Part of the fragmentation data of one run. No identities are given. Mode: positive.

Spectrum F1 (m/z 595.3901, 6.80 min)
{184.0750, 14}
{196.1036, 8}
{207.1137, 8}
{243.0323, 9}
{380.3928, 8}
{448.8939, 8}
{465.2301, 11}
{509.2626, 8}
{544.3455, 8}
{595.3828, 100}

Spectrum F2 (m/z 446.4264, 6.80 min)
{94.0249, 55}
{132.1040, 49}
{159.0859, 47}
{192.9634, 41}
{256.2710, 47}
{273.9110, 42}
{340.3557, 100}
{384.3813, 88}
{385.3837, 86}
{428.4290, 52}

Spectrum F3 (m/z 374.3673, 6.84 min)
{106.0924, 15}
{118.0852, 26}
{122.0798, 27}
{151.0225, 14}
{162.9396, 13}
{262.9686, 15}
{326.3395, 100}
{327.3452, 46}
{370.8597, 13}
{374.3636, 20}

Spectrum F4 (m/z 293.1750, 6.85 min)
{94.8850, 31}
{112.9915, 31}
{118.9197, 36}
{151.9528, 31}
{154.9391, 100}
{158.9303, 33}
{172.9534, 67}
{180.9579, 33}
{199.1456, 33}
{260.9148, 36}

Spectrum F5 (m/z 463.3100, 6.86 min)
{114.9257, 5}
{142.0312, 6}
{183.0346, 6}
{198.0523, 6}
{257.2299, 6}
{276.1701, 6}
{294.3149, 100}
{312.3262, 19}
{324.6553, 6}
{444.3284, 5}

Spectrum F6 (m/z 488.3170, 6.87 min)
{122.0279, 19}
{145.9945, 20}
{176.9917, 59}
{291.2783, 19}
{293.2913, 19}
{330.2013, 19}
{342.8360, 23}
{365.2998, 44}
{445.2666, 100}
{446.2708, 23}

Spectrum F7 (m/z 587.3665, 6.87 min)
{109.0261, 33}
{117.0743, 23}
{127.0372, 25}
{155.0328, 27}
{163.0552, 38}
{173.0202, 23}
{207.9979, 25}
{261.0359, 100}
{495.2704, 28}
{503.2426, 26}

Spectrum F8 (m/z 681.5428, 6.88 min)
{163.1473, 23}
{184.0693, 24}
{216.9276, 26}
{372.1015, 23}
{487.2779, 23}
{490.8363, 25}
{524.4781, 24}
{542.4915, 100}
{543.4962, 47}
{572.5055, 24}

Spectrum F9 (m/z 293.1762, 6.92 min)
{112.9864, 42}
{136.9317, 100}
{139.0345, 44}
{154.9446, 50}
{155.1716, 51}
{164.1834, 41}
{172.9522, 41}
{175.9575, 47}
{194.9104, 51}
{228.9804, 63}

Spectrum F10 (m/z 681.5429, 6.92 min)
{356.3535, 38}
{357.7666, 35}
{365.3227, 33}
{414.2722, 33}
{477.8321, 35}
{503.2389, 41}
{524.4769, 58}
{525.3256, 33}
{542.4889, 100}
{543.4973, 35}

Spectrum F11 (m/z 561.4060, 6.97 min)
{104.1058, 41}
{146.9804, 35}
{184.0735, 50}
{221.0219, 33}
{221.1224, 39}
{257.2694, 100}
{258.0124, 34}
{285.2982, 44}
{329.3313, 36}
{421.8142, 34}

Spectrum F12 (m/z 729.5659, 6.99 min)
{109.0997, 52}
{184.0704, 96}
{226.9514, 52}
{257.2303, 53}
{294.1985, 51}
{374.2922, 70}
{532.4159, 53}
{574.5196, 98}
{575.5189, 100}
{701.3607, 62}

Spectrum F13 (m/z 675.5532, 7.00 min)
{264.2672, 14}
{280.2620, 13}
{502.4975, 46}
{503.4998, 20}
{520.5067, 100}
{521.5092, 36}
{522.5121, 9}
{536.5105, 11}
{600.4636, 12}
{601.4694, 9}

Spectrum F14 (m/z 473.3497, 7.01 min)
{147.1130, 28}
{171.0872, 35}
{175.9788, 27}
{205.1861, 27}
{245.0768, 29}
{256.2519, 29}
{269.0641, 29}
{436.4114, 28}
{469.6507, 34}
{473.3435, 100}

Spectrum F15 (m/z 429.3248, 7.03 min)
{120.0989, 9}
{145.0983, 8}
{149.0128, 8}
{154.9413, 8}
{161.0940, 9}
{255.1894, 8}
{255.2307, 9}
{256.0830, 9}
{311.2941, 100}
{312.2975, 18}

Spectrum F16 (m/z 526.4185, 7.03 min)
{65.0527, 20}
{124.1176, 20}
{184.0734, 31}
{228.2269, 77}
{233.1110, 21}
{256.2631, 100}
{263.0944, 21}
{275.2721, 20}
{297.1699, 29}
{413.2591, 24}

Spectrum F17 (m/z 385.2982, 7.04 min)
{121.1004, 88}
{124.0733, 80}
{176.1265, 100}
{238.8889, 83}
{239.1868, 78}
{251.0536, 81}
{261.9729, 81}
{266.2753, 76}
{338.8888, 88}
{339.4016, 86}

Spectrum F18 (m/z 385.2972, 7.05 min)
{109.0995, 77}
{160.0580, 96}
{172.9473, 98}
{219.1774, 95}
{226.9601, 82}
{251.0849, 98}
{325.3294, 88}
{336.9033, 100}
{338.3724, 79}
{367.1534, 77}

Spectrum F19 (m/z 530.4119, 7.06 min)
{67.0440, 24}
{227.2148, 20}
{228.2317, 100}
{228.2593, 21}
{292.9031, 22}
{304.3689, 21}
{473.2978, 41}
{474.3039, 20}
{475.7430, 23}
{484.3758, 21}

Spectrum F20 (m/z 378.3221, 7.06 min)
{140.0871, 54}
{143.0737, 57}
{154.9380, 45}
{172.1113, 81}
{172.9506, 51}
{177.9922, 46}
{184.9312, 44}
{249.0688, 61}
{267.2203, 50}
{378.3180, 100}

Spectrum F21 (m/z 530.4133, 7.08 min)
{63.9919, 13}
{103.0350, 11}
{104.1057, 20}
{228.2310, 100}
{229.2318, 28}
{254.2783, 11}
{256.2595, 35}
{372.9078, 13}
{405.1158, 11}
{473.2964, 42}

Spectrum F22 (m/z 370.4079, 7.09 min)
{118.9216, 30}
{149.0224, 31}
{185.2126, 32}
{210.9178, 32}
{231.2622, 28}
{254.8735, 32}
{309.2114, 28}
{324.3318, 35}
{335.0061, 52}
{370.4052, 100}

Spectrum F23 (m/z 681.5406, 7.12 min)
{226.9485, 32}
{341.9975, 33}
{514.7354, 38}
{523.5300, 50}
{525.4910, 59}
{542.5000, 100}
{543.4904, 87}
{622.2262, 33}
{678.3041, 58}
{679.4191, 43}

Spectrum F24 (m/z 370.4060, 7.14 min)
{149.0833, 36}
{155.1445, 33}
{156.0451, 32}
{217.0775, 27}
{228.2297, 27}
{240.0217, 27}
{297.2941, 30}
{342.1115, 30}
{351.2064, 34}
{370.4070, 100}

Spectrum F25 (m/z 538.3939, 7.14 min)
{55.0199, 21}
{104.1076, 33}
{168.0843, 30}
{184.0724, 100}
{219.1730, 20}
{257.2671, 24}
{418.4101, 20}
{507.5228, 22}
{536.4498, 26}
{538.3866, 28}

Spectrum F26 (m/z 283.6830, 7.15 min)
{68.9069, 69}
{149.1318, 100}
{153.0532, 100}
{161.8295, 65}
{174.9433, 35}
{215.9038, 58}
{235.9193, 64}
{245.0394, 49}
{258.2744, 35}

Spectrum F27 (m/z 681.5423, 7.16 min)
{107.0876, 41}
{143.0857, 42}
{152.0509, 44}
{463.7553, 38}
{522.5060, 43}
{525.4855, 52}
{526.4937, 55}
{542.4882, 100}
{543.4978, 80}
{679.4547, 59}

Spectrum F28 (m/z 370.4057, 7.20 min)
{115.0304, 71}
{149.0129, 66}
{175.8073, 100}
{184.2018, 67}
{197.9602, 75}
{202.2136, 72}
{230.2472, 72}
{267.1622, 72}
{303.1872, 85}
{352.3589, 75}

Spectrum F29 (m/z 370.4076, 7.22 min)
{119.0864, 73}
{151.1129, 68}
{184.2070, 58}
{230.2409, 100}
{230.2741, 77}
{259.2948, 55}
{271.8309, 69}
{286.3131, 80}
{335.1608, 69}
{352.3846, 82}

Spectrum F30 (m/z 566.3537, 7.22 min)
{92.0641, 36}
{139.1118, 35}
{226.9631, 41}
{270.2768, 100}
{289.3061, 32}
{341.1735, 31}
{381.3330, 68}
{394.3828, 35}
{403.8476, 31}
{564.4678, 100}

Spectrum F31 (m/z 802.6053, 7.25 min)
{135.0069, 27}
{137.0645, 29}
{184.0731, 57}
{207.9961, 36}
{338.2921, 36}
{367.3211, 100}
{368.3256, 31}
{373.1729, 25}
{462.2572, 27}
{674.7794, 26}

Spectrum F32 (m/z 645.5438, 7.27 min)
{78.9779, 26}
{184.0681, 43}
{263.2591, 21}
{264.2615, 22}
{360.0881, 27}
{502.4962, 30}
{520.5016, 100}
{521.5109, 27}
{523.7909, 30}
{617.2496, 25}

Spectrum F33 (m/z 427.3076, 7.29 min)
{241.0547, 44}
{256.2603, 100}
{289.1305, 44}
{330.3861, 49}
{341.1886, 44}
{352.8594, 41}
{367.1920, 43}
{374.2267, 53}
{381.2284, 40}
{427.3039, 94}

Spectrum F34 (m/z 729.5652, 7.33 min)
{158.0916, 41}
{184.0723, 91}
{257.2318, 41}
{340.3023, 66}
{367.2874, 48}
{375.2355, 38}
{544.4695, 51}
{574.5231, 100}
{575.5197, 66}
{612.3133, 36}

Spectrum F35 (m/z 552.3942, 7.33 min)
{123.1137, 54}
{184.0713, 81}
{236.0386, 68}
{251.1168, 57}
{257.1091, 54}
{278.1805, 56}
{367.3160, 67}
{369.3455, 54}
{543.3668, 55}
{550.4816, 100}

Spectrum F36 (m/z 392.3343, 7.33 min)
{121.0961, 14}
{133.0979, 18}
{135.1178, 15}
{147.1322, 16}
{174.1281, 14}
{291.1665, 15}
{302.6781, 14}
{313.3135, 13}
{333.2808, 14}
{392.3300, 100}

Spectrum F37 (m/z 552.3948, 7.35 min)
{184.0765, 83}
{199.1821, 54}
{223.0014, 58}
{227.0471, 54}
{270.2729, 100}
{271.2816, 89}
{311.2503, 87}
{369.3460, 62}
{452.0765, 52}
{550.4236, 57}

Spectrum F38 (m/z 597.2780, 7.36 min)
{159.9802, 28}
{226.9574, 34}
{274.1480, 32}
{441.3071, 29}
{443.1601, 46}
{481.3956, 37}
{553.2834, 100}
{554.2934, 60}
{556.2679, 29}
{597.2771, 34}

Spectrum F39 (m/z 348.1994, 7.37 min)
{112.0338, 26}
{140.0519, 25}
{157.0479, 23}
{219.1306, 27}
{219.1739, 100}
{221.2112, 26}
{248.2066, 27}
{264.2605, 23}
{335.1496, 36}
{346.3448, 30}

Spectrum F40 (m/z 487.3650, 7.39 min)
{136.1163, 16}
{228.2327, 17}
{233.1477, 16}
{235.1274, 23}
{256.2604, 33}
{261.1111, 16}
{312.3148, 17}
{350.8896, 16}
{407.3010, 17}
{487.3608, 100}

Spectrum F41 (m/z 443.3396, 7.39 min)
{136.9320, 11}
{171.1341, 13}
{185.1461, 12}
{201.1746, 11}
{240.2806, 12}
{254.0852, 12}
{256.2424, 13}
{283.2625, 11}
{338.2450, 12}
{443.3332, 100}

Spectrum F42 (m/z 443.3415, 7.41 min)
{148.0433, 84}
{192.9606, 73}
{224.0542, 75}
{231.0780, 91}
{264.0762, 94}
{267.0517, 80}
{301.2474, 73}
{312.3289, 100}
{319.8856, 95}
{331.2580, 86}

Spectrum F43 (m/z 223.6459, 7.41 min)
{112.9920, 23}
{117.9066, 20}
{131.0008, 100}
{149.0080, 33}
{158.9781, 20}
{167.0246, 20}
{195.0633, 18}
{207.0622, 28}
{211.1029, 19}
{213.9153, 18}

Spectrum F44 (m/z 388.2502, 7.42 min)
{104.1058, 44}
{146.0583, 42}
{208.1283, 42}
{216.0296, 48}
{226.1042, 41}
{268.1449, 41}
{286.8758, 42}
{341.1728, 100}
{348.1972, 46}
{357.2255, 41}

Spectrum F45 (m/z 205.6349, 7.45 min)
{98.9812, 37}
{100.9920, 43}
{112.9980, 31}
{131.0003, 100}
{131.0214, 38}
{133.9782, 33}
{139.0956, 44}
{149.0147, 36}
{167.0202, 31}
{180.9875, 37}

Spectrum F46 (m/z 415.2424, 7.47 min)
{112.9922, 27}
{173.0936, 19}
{221.2288, 21}
{231.1081, 24}
{295.1942, 85}
{313.2029, 100}
{314.2054, 20}
{331.2154, 92}
{332.2202, 56}
{367.1900, 33}

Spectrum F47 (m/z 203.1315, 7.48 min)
{95.0827, 47}
{124.9898, 42}
{131.0009, 90}
{137.0318, 57}
{142.9595, 40}
{149.0090, 100}
{152.1096, 59}
{159.9549, 44}
{171.0359, 44}
{184.0666, 45}

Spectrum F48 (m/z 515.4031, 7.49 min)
{142.0596, 15}
{231.1410, 23}
{269.1127, 15}
{348.1917, 27}
{348.7041, 36}
{349.2404, 14}
{350.2572, 100}
{350.7580, 29}
{353.2551, 13}
{359.2604, 14}

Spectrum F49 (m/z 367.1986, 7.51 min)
{131.0055, 50}
{149.0224, 48}
{151.0127, 75}
{168.1986, 50}
{183.0292, 58}
{222.1467, 50}
{251.0912, 56}
{322.8624, 50}
{353.1691, 56}
{367.1981, 100}

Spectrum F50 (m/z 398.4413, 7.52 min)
{134.0679, 51}
{153.0555, 47}
{172.9554, 47}
{202.2130, 64}
{209.1392, 56}
{212.2398, 69}
{230.2471, 100}
{267.1456, 57}
{311.1856, 49}
{339.2218, 52}

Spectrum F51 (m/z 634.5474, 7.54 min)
{304.2613, 34}
{305.2637, 9}
{353.2630, 100}
{354.2689, 23}
{393.0830, 11}
{469.1187, 8}
{525.1838, 11}
{526.1880, 15}
{581.2426, 31}
{582.2482, 13}

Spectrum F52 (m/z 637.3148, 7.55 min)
{281.1874, 17}
{304.2614, 26}
{353.2648, 80}
{354.2690, 48}
{355.2691, 20}
{393.0891, 18}
{525.1779, 20}
{581.2415, 100}
{582.2513, 42}
{637.3058, 35}

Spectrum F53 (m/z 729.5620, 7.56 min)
{184.0696, 100}
{257.2239, 29}
{313.2081, 27}
{339.2917, 67}
{340.2884, 31}
{378.3361, 36}
{462.3004, 28}
{574.5193, 81}
{575.5322, 36}
{659.2898, 33}

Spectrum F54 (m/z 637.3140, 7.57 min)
{304.2605, 22}
{337.0254, 12}
{351.1951, 9}
{353.2671, 71}
{354.2697, 32}
{393.0831, 17}
{525.1780, 39}
{581.2406, 100}
{582.2419, 37}
{583.2441, 15}

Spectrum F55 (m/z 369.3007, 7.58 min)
{97.1007, 53}
{100.9901, 61}
{131.0003, 100}
{196.0034, 57}
{223.0539, 99}
{228.8732, 58}
{296.1959, 75}
{313.2028, 62}
{324.3298, 66}
{331.2133, 79}

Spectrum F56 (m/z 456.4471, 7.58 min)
{200.1994, 100}
{201.2039, 22}
{221.0752, 18}
{283.2633, 69}
{284.2669, 20}
{295.1957, 24}
{313.2072, 35}
{331.2146, 29}
{332.2201, 25}
{454.2659, 16}

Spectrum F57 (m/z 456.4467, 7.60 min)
{200.1519, 6}
{200.2000, 79}
{201.2043, 14}
{283.2610, 100}
{284.2657, 9}
{295.1962, 21}
{313.2030, 8}
{331.2150, 13}
{336.0065, 6}
{456.4409, 35}

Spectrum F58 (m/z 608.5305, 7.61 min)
{104.1059, 16}
{229.2194, 16}
{242.0876, 17}
{353.2643, 100}
{354.2634, 22}
{360.8739, 15}
{383.2379, 15}
{387.2364, 15}
{391.7613, 16}
{606.5107, 15}

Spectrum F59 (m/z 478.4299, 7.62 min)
{95.0886, 37}
{159.0834, 35}
{179.9694, 38}
{200.1999, 100}
{232.1464, 33}
{244.1404, 43}
{254.1452, 38}
{313.2045, 58}
{370.2473, 34}
{478.4356, 35}

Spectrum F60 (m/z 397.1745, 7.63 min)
{147.1169, 100}
{189.1616, 66}
{221.1283, 70}
{231.1505, 75}
{293.6766, 65}
{296.3173, 70}
{335.1353, 63}
{344.1339, 70}
{349.2036, 62}
{381.3139, 90}

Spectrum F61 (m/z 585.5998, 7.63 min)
{168.0853, 24}
{211.1519, 22}
{227.0652, 22}
{256.2605, 100}
{263.2010, 22}
{284.2946, 73}
{302.8962, 20}
{312.3254, 39}
{331.1927, 17}
{391.2414, 18}

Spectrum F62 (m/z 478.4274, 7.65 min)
{107.0980, 15}
{128.0977, 16}
{181.0758, 14}
{200.2014, 100}
{268.2690, 17}
{296.2558, 14}
{305.2131, 17}
{312.8843, 13}
{337.2945, 19}
{364.2594, 17}

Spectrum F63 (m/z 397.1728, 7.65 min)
{109.1018, 69}
{147.1171, 98}
{161.0302, 100}
{179.1486, 70}
{203.1541, 73}
{210.1100, 64}
{219.2042, 61}
{231.9314, 75}
{352.8631, 62}
{356.1487, 69}

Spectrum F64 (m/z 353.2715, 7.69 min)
{95.9964, 35}
{97.0183, 38}
{131.0047, 100}
{149.0118, 37}
{223.0463, 51}
{295.1927, 49}
{297.1956, 41}
{303.3219, 40}
{313.2044, 44}
{331.2152, 94}

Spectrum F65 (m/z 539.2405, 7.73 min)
{161.1319, 67}
{278.2998, 73}
{283.8484, 78}
{363.2123, 86}
{404.9839, 100}
{430.0895, 73}
{497.6907, 71}
{507.0971, 68}
{517.2880, 78}
{522.5533, 71}

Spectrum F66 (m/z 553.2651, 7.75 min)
{104.1059, 81}
{142.0457, 75}
{232.9262, 79}
{256.2623, 100}
{325.1544, 75}
{367.3231, 77}
{414.8056, 91}
{419.1758, 87}
{420.1930, 85}
{449.1850, 82}

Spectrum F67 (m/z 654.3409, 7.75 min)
{267.1200, 100}
{323.1829, 44}
{415.1637, 31}
{433.1943, 26}
{502.4998, 28}
{520.5117, 52}
{527.2988, 34}
{581.2425, 77}
{637.3073, 51}
{638.3077, 70}

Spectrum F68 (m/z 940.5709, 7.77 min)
{406.4102, 21}
{490.2158, 18}
{553.2568, 17}
{587.3638, 22}
{637.3182, 18}
{659.2845, 100}
{660.2835, 58}
{661.2816, 33}
{715.7663, 22}
{907.6230, 18}

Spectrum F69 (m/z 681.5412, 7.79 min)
{162.0279, 40}
{542.4860, 24}
{543.4910, 17}
{560.5035, 19}
{581.2377, 15}
{637.2905, 31}
{638.3066, 23}
{638.3713, 15}
{639.3185, 16}
{679.4161, 100}

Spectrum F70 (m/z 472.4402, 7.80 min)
{135.1200, 12}
{153.0528, 12}
{155.0922, 14}
{177.1890, 12}
{283.2621, 100}
{284.2607, 39}
{285.2773, 11}
{310.9167, 11}
{360.8844, 14}
{470.7454, 11}

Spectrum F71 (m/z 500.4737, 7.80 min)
{159.9775, 17}
{187.1094, 19}
{200.2018, 39}
{214.0284, 17}
{244.2285, 54}
{247.8617, 17}
{256.9587, 17}
{283.1080, 17}
{283.2657, 100}
{284.2638, 39}

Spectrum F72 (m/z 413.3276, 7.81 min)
{162.2016, 14}
{211.1518, 17}
{229.1437, 14}
{229.2292, 24}
{230.2470, 17}
{246.9890, 15}
{298.3131, 18}
{309.2533, 14}
{390.1953, 15}
{413.3255, 100}

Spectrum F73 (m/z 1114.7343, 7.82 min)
{478.4208, 100}
{479.4245, 55}
{480.4361, 16}
{483.3291, 15}
{538.4213, 7}
{580.4146, 13}
{581.4108, 8}
{581.4421, 8}
{660.2766, 10}
{870.7634, 9}

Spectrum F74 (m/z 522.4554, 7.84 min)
{147.1273, 17}
{244.2251, 70}
{244.2676, 16}
{341.3020, 16}
{348.3675, 15}
{383.3500, 15}
{422.8396, 20}
{439.2408, 19}
{490.5280, 16}
{522.4476, 100}

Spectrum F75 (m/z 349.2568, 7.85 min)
{140.0457, 60}
{196.0059, 32}
{219.1725, 59}
{220.1738, 38}
{221.1843, 30}
{264.2677, 32}
{273.1146, 30}
{274.1280, 31}
{317.1412, 100}
{335.1576, 49}

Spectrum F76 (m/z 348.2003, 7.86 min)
{139.1448, 34}
{140.0424, 53}
{167.0734, 37}
{175.0194, 36}
{176.0368, 38}
{196.0096, 59}
{218.9980, 33}
{219.1749, 100}
{236.1166, 36}
{312.2970, 34}

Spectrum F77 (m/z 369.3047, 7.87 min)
{160.1261, 44}
{177.9921, 51}
{196.0023, 51}
{256.1531, 45}
{264.2644, 100}
{281.1540, 39}
{320.7148, 42}
{332.1707, 47}
{340.2450, 52}
{369.3013, 45}

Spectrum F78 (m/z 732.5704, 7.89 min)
{144.0201, 18}
{184.0728, 100}
{185.0740, 27}
{259.2442, 19}
{339.2870, 45}
{353.1663, 18}
{558.4789, 23}
{574.5070, 44}
{575.5182, 28}
{678.4670, 20}

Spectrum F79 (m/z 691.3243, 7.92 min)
{148.1087, 47}
{164.1275, 64}
{184.0711, 66}
{325.2738, 44}
{373.2463, 47}
{408.2338, 44}
{464.7112, 48}
{497.1365, 48}
{549.6019, 44}
{556.5003, 100}

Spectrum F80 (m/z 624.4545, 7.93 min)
{123.1511, 70}
{154.0464, 70}
{159.1184, 89}
{184.0709, 69}
{261.1209, 75}
{288.9257, 70}
{304.2268, 75}
{349.2853, 72}
{534.2453, 87}
{622.4801, 100}

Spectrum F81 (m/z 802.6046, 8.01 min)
{120.8858, 21}
{184.0712, 100}
{185.0791, 33}
{293.2829, 32}
{338.3059, 23}
{365.3108, 20}
{367.3157, 85}
{380.3143, 23}
{487.8616, 21}
{617.5932, 24}

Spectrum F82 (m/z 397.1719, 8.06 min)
{147.1171, 100}
{194.1306, 25}
{210.2277, 24}
{271.0705, 25}
{349.2687, 28}
{355.2614, 22}
{363.3785, 28}
{365.1413, 44}
{374.1606, 24}
{395.1854, 26}

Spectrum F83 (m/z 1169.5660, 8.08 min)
{104.1117, 13}
{531.2452, 13}
{533.2496, 100}
{534.2587, 36}
{539.3787, 10}
{557.2416, 11}
{682.5612, 9}
{685.4170, 10}
{782.4841, 12}
{830.8053, 9}

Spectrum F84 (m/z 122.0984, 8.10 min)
{89.9769, 38}
{106.0651, 77}
{107.0691, 100}
{122.0983, 31}

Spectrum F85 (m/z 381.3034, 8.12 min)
{119.0888, 67}
{132.0080, 60}
{152.0755, 78}
{164.0103, 62}
{231.1476, 61}
{279.2342, 58}
{295.1862, 90}
{313.2001, 88}
{331.2132, 100}
{349.2298, 80}

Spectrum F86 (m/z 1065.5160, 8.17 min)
{220.1654, 11}
{244.1158, 12}
{533.2540, 100}
{533.3346, 13}
{534.2565, 53}
{535.2652, 14}
{538.4730, 12}
{681.5311, 12}
{682.5402, 14}
{757.5349, 11}

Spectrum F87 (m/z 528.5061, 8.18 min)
{244.2323, 14}
{272.2548, 20}
{283.2662, 23}
{311.2977, 11}
{358.1963, 14}
{479.3264, 12}
{504.2040, 21}
{505.2638, 12}
{515.2443, 100}
{515.3047, 15}

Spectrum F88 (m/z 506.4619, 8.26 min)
{97.9846, 8}
{134.0403, 9}
{166.0928, 8}
{200.1988, 54}
{200.2502, 9}
{228.2318, 100}
{229.2356, 27}
{285.1434, 8}
{351.2173, 9}
{405.3442, 8}

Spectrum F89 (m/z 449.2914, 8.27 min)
{95.0866, 37}
{161.0915, 30}
{177.1601, 34}
{184.0695, 35}
{363.2578, 32}
{381.2881, 100}
{382.0742, 32}
{385.2531, 30}
{396.2220, 39}
{449.2896, 36}

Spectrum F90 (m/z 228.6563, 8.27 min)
{91.0593, 37}
{95.0881, 65}
{107.0815, 39}
{112.0064, 40}
{131.0014, 100}
{149.0123, 81}
{150.0197, 51}
{162.9297, 56}
{167.0348, 39}
{227.1251, 53}

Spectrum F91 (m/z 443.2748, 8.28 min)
{175.0695, 20}
{323.2265, 83}
{324.2331, 31}
{332.3083, 21}
{341.2353, 75}
{342.2411, 58}
{343.2327, 20}
{359.2444, 100}
{360.2489, 35}
{378.2696, 22}

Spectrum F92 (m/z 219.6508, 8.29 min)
{112.9894, 44}
{129.1103, 55}
{131.0011, 100}
{149.0079, 82}
{160.8971, 45}
{167.0169, 47}
{170.9622, 46}
{189.0380, 41}
{200.1995, 42}
{200.9262, 36}

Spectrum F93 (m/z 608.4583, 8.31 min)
{161.9711, 88}
{169.0974, 74}
{311.2958, 100}
{328.2215, 77}
{331.1705, 77}
{381.1918, 85}
{418.7759, 74}
{432.7952, 94}
{577.3510, 77}
{606.4877, 90}

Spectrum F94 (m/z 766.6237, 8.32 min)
{184.0729, 100}
{186.0662, 21}
{221.1728, 58}
{250.1776, 59}
{266.1781, 32}
{267.1774, 47}
{381.2919, 30}
{387.2862, 35}
{408.3059, 37}
{626.5833, 24}

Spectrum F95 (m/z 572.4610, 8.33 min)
{228.2381, 20}
{245.1602, 16}
{256.2619, 100}
{257.2635, 19}
{377.7508, 16}
{416.3855, 16}
{465.9585, 17}
{487.4311, 16}
{540.4417, 17}
{570.4771, 16}

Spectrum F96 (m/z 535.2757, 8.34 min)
{124.0531, 61}
{129.0558, 49}
{161.0962, 55}
{172.8604, 51}
{228.2278, 50}
{274.1408, 56}
{410.1749, 49}
{515.2505, 62}
{516.2444, 73}
{533.2463, 100}

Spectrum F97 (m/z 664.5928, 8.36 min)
{132.0512, 6}
{133.1115, 6}
{226.9548, 7}
{306.2455, 7}
{381.2956, 100}
{382.2997, 29}
{383.2950, 8}
{504.4987, 7}
{522.5190, 12}
{661.4771, 9}

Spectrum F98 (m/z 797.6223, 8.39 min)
{184.0714, 100}
{185.0764, 9}
{367.3188, 19}
{381.2943, 7}
{405.2982, 21}
{415.2697, 9}
{443.2674, 32}
{444.2690, 15}
{655.5667, 8}
{656.5732, 7}

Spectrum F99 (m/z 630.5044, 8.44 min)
{106.0650, 47}
{226.9499, 100}
{228.9570, 50}
{248.1592, 43}
{257.1277, 40}
{284.2932, 82}
{328.3231, 76}
{399.2560, 43}
{479.1326, 44}
{562.2626, 47}

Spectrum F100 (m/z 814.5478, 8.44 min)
{162.1179, 71}
{184.0721, 96}
{207.9999, 70}
{330.2085, 77}
{367.3141, 100}
{506.4545, 78}
{755.4776, 70}
{756.4828, 88}
{812.6124, 69}
{814.5389, 97}

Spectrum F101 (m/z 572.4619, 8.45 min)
{114.1317, 11}
{147.0790, 10}
{235.1199, 9}
{240.2277, 11}
{240.9187, 9}
{256.2617, 100}
{257.2650, 29}
{258.2655, 14}
{370.2047, 9}
{515.3427, 14}

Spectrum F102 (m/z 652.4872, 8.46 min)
{284.2982, 31}
{337.1441, 31}
{417.7629, 29}
{514.4758, 28}
{540.4951, 27}
{568.4294, 28}
{587.3099, 31}
{650.3968, 31}
{650.5032, 39}
{652.4800, 100}

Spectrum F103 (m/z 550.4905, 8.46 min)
{104.1069, 100}
{107.0854, 76}
{198.0466, 66}
{225.0702, 57}
{244.2240, 70}
{382.1592, 56}
{404.3232, 57}
{432.1952, 61}
{464.0117, 61}
{520.2365, 57}

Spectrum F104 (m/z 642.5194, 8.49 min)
{163.1383, 71}
{255.2684, 60}
{284.2970, 66}
{285.3007, 62}
{370.2694, 57}
{370.8897, 68}
{508.2837, 70}
{522.5204, 67}
{639.5492, 100}
{640.3980, 60}

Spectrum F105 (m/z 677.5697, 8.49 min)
{140.0469, 22}
{156.0366, 15}
{162.0274, 14}
{502.4962, 17}
{520.5071, 34}
{522.5247, 100}
{523.5205, 27}
{536.4387, 15}
{560.4963, 15}
{675.5032, 16}

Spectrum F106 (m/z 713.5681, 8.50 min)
{184.0731, 25}
{378.3428, 19}
{556.5079, 26}
{558.5223, 100}
{559.5250, 45}
{574.5135, 51}
{575.5136, 22}
{654.4699, 26}
{655.4873, 22}
{711.5085, 20}

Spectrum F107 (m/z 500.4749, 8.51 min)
{77.0873, 18}
{158.9637, 28}
{226.9532, 27}
{244.2208, 18}
{270.2758, 16}
{283.2693, 31}
{297.2694, 16}
{311.2909, 100}
{312.2941, 20}
{498.4868, 36}

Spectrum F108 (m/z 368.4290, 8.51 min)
{109.0455, 12}
{156.0572, 17}
{158.1038, 11}
{159.9825, 10}
{160.9878, 12}
{199.0639, 14}
{252.8528, 11}
{277.1559, 10}
{279.2292, 13}
{368.4244, 100}

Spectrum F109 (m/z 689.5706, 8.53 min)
{156.0434, 22}
{264.2650, 31}
{294.2891, 12}
{516.5165, 32}
{517.5031, 16}
{517.5331, 13}
{534.5256, 100}
{535.5279, 38}
{549.5439, 28}
{550.5204, 13}

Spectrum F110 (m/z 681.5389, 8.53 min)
{248.1595, 32}
{523.5295, 62}
{527.5025, 50}
{544.5045, 71}
{546.5283, 47}
{558.5283, 42}
{559.5264, 33}
{560.4897, 38}
{678.5485, 85}
{681.5311, 100}

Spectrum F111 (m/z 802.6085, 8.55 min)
{99.9571, 13}
{154.9410, 14}
{184.0730, 100}
{185.0797, 19}
{226.9528, 16}
{301.2156, 14}
{308.3127, 14}
{367.3165, 66}
{368.3197, 24}
{799.5960, 20}

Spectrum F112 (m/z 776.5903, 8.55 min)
{123.1311, 11}
{126.1375, 11}
{168.0788, 15}
{184.0718, 100}
{339.2961, 11}
{392.3177, 11}
{393.3008, 15}
{591.5591, 26}
{592.5835, 21}
{774.6161, 12}

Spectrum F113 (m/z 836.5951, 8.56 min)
{158.9651, 26}
{184.0703, 100}
{198.1388, 27}
{226.9515, 26}
{340.2956, 30}
{430.2949, 30}
{430.9146, 41}
{652.7092, 27}
{818.5693, 52}
{819.5641, 31}

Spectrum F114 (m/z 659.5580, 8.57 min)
{264.2685, 16}
{280.2638, 19}
{502.4991, 49}
{503.5056, 22}
{520.5052, 100}
{521.5092, 57}
{522.5203, 12}
{536.5170, 10}
{619.3752, 14}
{656.4991, 12}

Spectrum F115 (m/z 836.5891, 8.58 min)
{104.1321, 30}
{173.0778, 31}
{184.0738, 100}
{226.9482, 49}
{269.2727, 31}
{629.2205, 31}
{665.7932, 31}
{686.7722, 37}
{775.5259, 31}
{818.5706, 61}

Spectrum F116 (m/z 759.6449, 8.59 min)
{131.9325, 9}
{184.0719, 100}
{291.2719, 9}
{351.2173, 13}
{365.3127, 10}
{366.3176, 9}
{367.3166, 17}
{379.2995, 10}
{424.9326, 11}
{757.5306, 9}

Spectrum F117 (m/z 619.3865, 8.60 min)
{80.0865, 58}
{105.0699, 63}
{242.1153, 55}
{338.2265, 54}
{344.3185, 60}
{368.9014, 65}
{403.1089, 57}
{462.3687, 54}
{467.2964, 100}
{517.5641, 60}

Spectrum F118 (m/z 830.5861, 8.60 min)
{125.0945, 18}
{138.9689, 20}
{184.0721, 100}
{185.0844, 19}
{186.0745, 17}
{283.1854, 18}
{390.3018, 22}
{437.2552, 19}
{525.4172, 20}
{647.4891, 33}

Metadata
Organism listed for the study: Bryozoan and Tunicates
Instrument: maXis
Preparation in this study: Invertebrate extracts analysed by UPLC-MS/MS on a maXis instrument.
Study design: Extracts of bryozoan and tunicate invertebrates from a reef were profiled by UPLC-MS/MS for molecular networking.
Method: UPLC-MS/MS, maXis
Material: invertebrate extract (bryozoan or tunicate)
Project: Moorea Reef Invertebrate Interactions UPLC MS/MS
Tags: SILAC, Yeast
